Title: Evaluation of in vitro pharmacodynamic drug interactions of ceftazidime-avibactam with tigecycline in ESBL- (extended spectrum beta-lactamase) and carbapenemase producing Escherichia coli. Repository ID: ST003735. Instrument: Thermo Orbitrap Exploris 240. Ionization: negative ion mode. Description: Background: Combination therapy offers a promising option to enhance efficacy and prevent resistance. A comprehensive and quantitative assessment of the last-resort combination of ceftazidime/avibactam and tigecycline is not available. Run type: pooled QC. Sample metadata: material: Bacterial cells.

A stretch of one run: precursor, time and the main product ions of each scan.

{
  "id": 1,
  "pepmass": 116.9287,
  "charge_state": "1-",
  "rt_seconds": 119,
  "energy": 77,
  "mzs": [69.957,99.926,116.929],
  "intensities": [38,380,1000]
}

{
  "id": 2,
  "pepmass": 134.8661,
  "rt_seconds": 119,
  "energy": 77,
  "mzs": [99.926,131.836,134.866],
  "intensities": [12,5,1000]
}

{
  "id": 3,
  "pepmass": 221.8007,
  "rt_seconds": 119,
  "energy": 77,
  "mzs": [61.989,123.902,221.801],
  "intensities": [50,1000,109]
}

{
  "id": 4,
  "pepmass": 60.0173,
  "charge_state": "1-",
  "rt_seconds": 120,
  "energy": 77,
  "mzs": [60.017],
  "intensities": [1000]
}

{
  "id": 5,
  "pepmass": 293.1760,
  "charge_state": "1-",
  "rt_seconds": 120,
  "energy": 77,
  "mzs": [71.014,96.960,148.053,192.116,193.161,220.147,221.155,236.106,236.134,274.881],
  "intensities": [56,59,30,81,36,561,1000,607,41,65]
}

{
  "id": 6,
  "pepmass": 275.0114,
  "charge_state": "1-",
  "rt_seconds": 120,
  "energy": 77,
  "mzs": [70.382,75.346,92.827,110.608,177.072],
  "intensities": [807,810,795,1000,796]
}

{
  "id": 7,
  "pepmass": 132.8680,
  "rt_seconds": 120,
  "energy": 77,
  "mzs": [132.842,132.868,132.889,132.895],
  "intensities": [10,1000,11,5]
}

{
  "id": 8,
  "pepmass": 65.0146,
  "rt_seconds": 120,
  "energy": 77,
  "mzs": [42.745,65.015],
  "intensities": [10,1000]
}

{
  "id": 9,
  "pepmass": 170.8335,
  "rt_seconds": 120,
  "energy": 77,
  "mzs": [63.096,170.834],
  "intensities": [116,1000]
}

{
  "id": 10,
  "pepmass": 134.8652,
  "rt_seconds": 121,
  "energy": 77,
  "mzs": [99.926,134.866],
  "intensities": [7,1000]
}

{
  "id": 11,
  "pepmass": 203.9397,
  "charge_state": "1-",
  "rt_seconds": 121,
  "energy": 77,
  "mzs": [56.543,62.541,80.302,106.041,117.561,118.809,120.150],
  "intensities": [107,107,113,1000,103,95,102]
}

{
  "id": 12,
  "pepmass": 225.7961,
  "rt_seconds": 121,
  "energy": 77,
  "mzs": [123.903,125.900,127.898,188.032,225.796],
  "intensities": [207,1000,225,51,207]
}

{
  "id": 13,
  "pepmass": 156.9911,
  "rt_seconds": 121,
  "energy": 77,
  "mzs": [51.949,59.014,112.923,130.041],
  "intensities": [120,1000,589,196]
}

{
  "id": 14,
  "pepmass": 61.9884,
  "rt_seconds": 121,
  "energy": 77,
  "mzs": [45.994,61.988],
  "intensities": [72,1000]
}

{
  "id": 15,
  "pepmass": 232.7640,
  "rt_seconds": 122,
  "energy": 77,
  "mzs": [55.951,84.104,132.868,134.866,154.947,214.914],
  "intensities": [96,94,719,1000,144,582]
}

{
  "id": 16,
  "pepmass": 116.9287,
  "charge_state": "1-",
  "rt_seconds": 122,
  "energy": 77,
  "mzs": [41.052,59.997,73.030,90.009,99.926,116.929],
  "intensities": [31,41,48,40,438,1000]
}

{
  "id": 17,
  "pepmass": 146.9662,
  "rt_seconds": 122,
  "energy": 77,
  "mzs": [41.026,45.994,46.996,61.988,65.015,88.102,98.998],
  "intensities": [51,50,64,1000,52,55,42]
}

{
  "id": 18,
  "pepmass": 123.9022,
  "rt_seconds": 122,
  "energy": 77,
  "mzs": [41.015,41.999,82.030,82.041,123.902],
  "intensities": [190,65,48,106,1000]
}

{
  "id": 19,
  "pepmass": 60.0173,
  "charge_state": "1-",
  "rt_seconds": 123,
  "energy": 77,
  "mzs": [60.017],
  "intensities": [1000]
}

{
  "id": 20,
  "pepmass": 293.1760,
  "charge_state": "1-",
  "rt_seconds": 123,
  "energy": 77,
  "mzs": [71.014,96.960,192.116,220.147,221.155,221.183,236.105,274.882],
  "intensities": [46,39,66,452,1000,39,529,87]
}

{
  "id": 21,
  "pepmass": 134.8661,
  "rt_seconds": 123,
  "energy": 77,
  "mzs": [99.926,134.866],
  "intensities": [9,1000]
}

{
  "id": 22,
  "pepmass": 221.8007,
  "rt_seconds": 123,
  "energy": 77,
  "mzs": [61.989,123.902,129.891,159.889,221.801],
  "intensities": [37,1000,30,33,116]
}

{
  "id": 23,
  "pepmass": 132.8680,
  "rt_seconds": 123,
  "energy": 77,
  "mzs": [132.843,132.847,132.868,132.889,133.052],
  "intensities": [7,6,1000,9,6]
}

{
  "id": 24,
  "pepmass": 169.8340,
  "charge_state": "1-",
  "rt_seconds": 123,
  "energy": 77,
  "mzs": [132.868,134.866,169.834],
  "intensities": [345,1000,176]
}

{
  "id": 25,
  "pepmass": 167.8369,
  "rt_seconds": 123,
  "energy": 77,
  "mzs": [132.868,167.837],
  "intensities": [1000,166]
}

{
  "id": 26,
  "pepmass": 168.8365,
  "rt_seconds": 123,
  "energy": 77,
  "mzs": [42.321,54.372,60.171,78.946,168.837],
  "intensities": [219,190,251,217,1000]
}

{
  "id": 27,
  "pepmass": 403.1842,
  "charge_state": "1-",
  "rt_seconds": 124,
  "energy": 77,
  "mzs": [61.989,68.956,116.072,147.918],
  "intensities": [1000,242,371,290]
}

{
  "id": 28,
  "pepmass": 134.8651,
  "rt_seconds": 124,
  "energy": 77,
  "mzs": [99.926,134.866],
  "intensities": [8,1000]
}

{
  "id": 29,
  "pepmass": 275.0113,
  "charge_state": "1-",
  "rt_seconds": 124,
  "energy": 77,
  "mzs": [54.823,62.530,106.042],
  "intensities": [750,785,1000]
}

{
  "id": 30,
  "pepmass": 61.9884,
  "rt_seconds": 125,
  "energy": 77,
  "mzs": [45.994,61.988],
  "intensities": [72,1000]
}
